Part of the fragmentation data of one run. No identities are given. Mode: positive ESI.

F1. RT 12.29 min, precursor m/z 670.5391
m_z <- c(158.9598, 226.9521, 283.2624, 311.2938, 316.1169, 334.1221, 362.9288, 379.9168, 401.9350, 428.2402, 446.2504, 447.2530, 448.2581, 469.9217, 515.3571, 558.3757, 559.3764, 560.3859, 667.4066, 668.4100, 668.6270, 668.7941)
y <- c(342, 501, 212, 149, 261, 231, 380, 130, 137, 149, 594, 228, 121, 154, 121, 999, 694, 165, 272, 326, 235, 126)

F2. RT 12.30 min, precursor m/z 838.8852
m_z <- c(129.9890, 158.9663, 165.0920, 226.9504, 265.8568, 300.9781, 305.1945, 315.1552, 356.1651, 362.9305, 413.2718, 430.9138, 431.0867, 436.9597, 498.8916, 566.8879, 634.8771, 702.8652, 705.8870, 743.8778, 770.8468, 771.4830)
y <- c(80, 219, 90, 999, 80, 78, 80, 83, 97, 158, 78, 233, 82, 82, 111, 391, 221, 351, 83, 82, 106, 210)

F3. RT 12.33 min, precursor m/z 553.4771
m_z <- c(110.0785, 125.0682, 181.0495, 181.0770, 182.0570, 199.0587, 226.9596, 243.1216, 254.2837, 265.9583, 281.9407, 289.6990, 465.2410, 468.2014, 513.3392, 550.6307, 551.2260, 551.2774, 551.3531, 551.6258, 551.8219, 553.4757)
y <- c(119, 101, 216, 105, 255, 396, 139, 105, 295, 123, 111, 119, 142, 107, 109, 289, 170, 131, 999, 237, 107, 123)

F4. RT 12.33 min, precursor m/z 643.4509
m_z <- c(129.9898, 158.9636, 162.9382, 167.0049, 264.8969, 272.9215, 283.2642, 283.2889, 371.1623, 463.2993, 464.3156, 572.4284, 575.4267, 576.4271, 577.4226, 606.3806, 639.3999, 640.4100, 640.5591, 640.9332, 641.3640, 641.4032)
y <- c(53, 68, 45, 50, 42, 52, 64, 46, 66, 124, 56, 42, 999, 357, 177, 47, 53, 294, 44, 79, 69, 73)

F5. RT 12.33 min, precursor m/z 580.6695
m_z <- c(126.0695, 150.1329, 158.9666, 181.0501, 199.0284, 226.9514, 254.2837, 255.2893, 281.3028, 282.3152, 300.1498, 308.9606, 310.3018, 319.2273, 379.9091, 465.3027, 492.5399, 493.5482, 513.0732, 577.4356, 578.4344, 578.6021)
y <- c(62, 83, 98, 62, 67, 158, 118, 80, 64, 71, 65, 64, 77, 65, 74, 152, 84, 65, 81, 999, 433, 72)

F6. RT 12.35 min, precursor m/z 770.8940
m_z <- c(122.0926, 129.9943, 158.9617, 217.1031, 226.9509, 265.9604, 272.2184, 323.1327, 362.9283, 430.9135, 457.3319, 480.5456, 498.9006, 499.9068, 511.9198, 535.9379, 566.8867, 569.3091, 631.2809, 634.8758, 704.8557, 768.5466)
y <- c(90, 84, 199, 231, 999, 94, 97, 97, 348, 649, 122, 97, 298, 124, 86, 88, 567, 128, 101, 134, 86, 94)

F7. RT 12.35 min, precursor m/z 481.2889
m_z <- c(126.0248, 141.1492, 211.8022, 243.9541, 254.2811, 268.2892, 275.1023, 287.1405, 311.2139, 345.0346, 391.8907, 413.2511, 417.1440, 441.2986, 442.3022, 456.0900, 458.2303, 478.5257, 478.7804, 479.2440, 479.5364)
y <- c(436, 382, 409, 336, 318, 318, 336, 391, 391, 463, 382, 336, 363, 999, 454, 454, 445, 418, 391, 445, 218)

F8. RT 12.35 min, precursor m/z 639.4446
m_z <- c(142.0657, 200.0967, 225.0867, 226.9495, 255.2322, 282.3150, 283.2603, 313.1936, 340.9987, 345.1197, 366.8996, 436.9238, 437.2524, 473.4090, 521.5873, 569.3132, 570.3262, 575.4294, 576.4301, 586.2956, 636.4667, 636.9186)
y <- c(180, 166, 152, 264, 180, 251, 152, 159, 142, 156, 180, 159, 156, 152, 203, 579, 152, 999, 237, 142, 142, 163)

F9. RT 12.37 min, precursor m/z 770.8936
m_z <- c(109.0951, 122.0926, 138.9495, 158.9609, 169.1333, 175.1121, 226.9498, 253.1209, 289.1403, 294.9348, 326.0655, 362.9229, 430.9104, 498.9004, 511.3975, 521.2282, 537.9238, 555.4530, 566.8851, 634.8741, 702.8623, 768.5175)
y <- c(102, 147, 85, 197, 89, 87, 999, 104, 83, 153, 85, 388, 189, 222, 97, 114, 87, 91, 197, 216, 118, 108)

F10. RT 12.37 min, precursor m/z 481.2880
m_z <- c(253.8401, 254.1446, 293.1165, 298.3148, 325.0636, 363.1505, 371.1621, 413.2685, 439.3522, 441.2957, 442.3038, 443.3087, 450.4843, 461.0333, 479.3924)
y <- c(215, 269, 233, 263, 287, 215, 209, 239, 245, 999, 419, 209, 239, 221, 323)

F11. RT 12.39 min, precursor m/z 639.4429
m_z <- c(143.0587, 192.1069, 217.9335, 226.9633, 245.1174, 265.1006, 266.9670, 283.2583, 283.3220, 311.2942, 315.1720, 435.9793, 520.5757, 520.6188, 549.8755, 569.3130, 591.3604, 614.4431, 634.0079, 636.5058, 636.5962, 637.5305)
y <- c(591, 591, 549, 999, 577, 690, 732, 633, 774, 704, 549, 577, 957, 690, 549, 858, 535, 619, 591, 816, 647, 549)

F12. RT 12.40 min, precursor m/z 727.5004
m_z <- c(156.9805, 163.1092, 172.1147, 205.1244, 243.1367, 256.9629, 362.1647, 364.3266, 531.9685, 556.2452, 563.2134, 577.4091, 639.3961, 659.3613, 674.3416, 685.4200, 685.4539, 686.4521, 723.5217, 724.6116, 725.4374, 725.5172)
y <- c(439, 611, 280, 242, 248, 305, 242, 286, 344, 261, 242, 280, 242, 324, 255, 477, 999, 407, 344, 356, 509, 255)

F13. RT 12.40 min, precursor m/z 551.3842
m_z <- c(139.0666, 158.9666, 172.0678, 186.0811, 239.0824, 254.2836, 296.3105, 298.3179, 298.3488, 321.3423, 464.5164, 465.2255, 466.2305, 481.2686, 482.2588, 515.2022, 546.5300, 548.5744, 549.2131, 549.2877, 549.4215, 549.5578)
y <- c(347, 326, 333, 255, 333, 999, 276, 319, 269, 262, 772, 482, 283, 475, 298, 255, 290, 496, 347, 404, 255, 298)

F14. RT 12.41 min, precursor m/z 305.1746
m_z <- c(91.0524, 95.0840, 161.0965, 171.0253, 174.1101, 179.0073, 272.8555, 302.8552, 303.1031, 303.1381)
y <- c(511, 476, 725, 535, 440, 476, 464, 428, 999, 547)

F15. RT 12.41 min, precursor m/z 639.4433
m_z <- c(115.1081, 226.9458, 283.2585, 309.1247, 311.3049, 313.1158, 354.3377, 368.3454, 375.1985, 450.5009, 484.4882, 514.2725, 520.5682, 522.5963, 523.6113, 557.2693, 567.3645, 567.7664, 569.3054, 569.3561, 620.8533, 637.2847)
y <- c(481, 456, 469, 432, 542, 481, 469, 481, 691, 542, 432, 432, 444, 432, 469, 666, 592, 530, 999, 469, 715, 456)

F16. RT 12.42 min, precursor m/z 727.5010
m_z <- c(158.9591, 163.1120, 226.9504, 243.1337, 305.1766, 357.1341, 381.2594, 429.3192, 498.3048, 499.2737, 569.3151, 594.9183, 637.4606, 657.3754, 679.3902, 685.4349, 686.4489, 724.5001, 724.8396, 725.4330)
y <- c(505, 834, 588, 423, 411, 423, 458, 423, 423, 423, 541, 482, 588, 541, 564, 999, 411, 588, 493, 447)

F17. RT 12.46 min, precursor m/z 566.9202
m_z <- c(158.9640, 175.0384, 226.9503, 227.9566, 231.1067, 243.9320, 254.2854, 282.3142, 283.3156, 294.9395, 296.9380, 331.9021, 362.9229, 430.9156, 431.9320, 431.9832, 432.8730, 462.0978, 497.3936, 499.4118, 510.5471, 522.5510)
y <- c(493, 130, 999, 123, 157, 139, 136, 308, 123, 623, 160, 130, 866, 549, 154, 136, 130, 139, 200, 133, 237, 136)

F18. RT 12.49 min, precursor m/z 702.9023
m_z <- c(158.9622, 226.9523, 260.1312, 289.0963, 294.9393, 311.3051, 352.8859, 362.9256, 409.1147, 430.9137, 431.1771, 431.9152, 469.9425, 498.9034, 562.9025, 566.8832, 567.8141, 569.3224, 634.8730, 639.4203, 699.4843, 701.3874)
y <- c(386, 999, 95, 86, 183, 107, 95, 378, 95, 911, 92, 97, 113, 347, 92, 249, 99, 138, 179, 117, 117, 154)

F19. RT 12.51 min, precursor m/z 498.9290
m_z <- c(108.0852, 156.9834, 158.9655, 226.9518, 227.9622, 228.9729, 254.2830, 294.9541, 298.0195, 303.0947, 362.9241, 388.8612, 431.9340, 455.1486, 455.3128, 458.9380, 460.4442, 465.2480, 496.3268, 497.2285, 497.3398, 497.3970)
y <- c(42, 45, 269, 999, 60, 48, 46, 63, 45, 50, 137, 42, 46, 42, 50, 45, 42, 51, 64, 47, 47, 85)

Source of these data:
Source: Cyanobacteria
Instrument: maXis
Preparation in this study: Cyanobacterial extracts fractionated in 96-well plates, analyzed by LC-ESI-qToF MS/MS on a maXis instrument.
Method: LC-ESI-qToF MS/MS, maXis
Study: Cyanobacteria
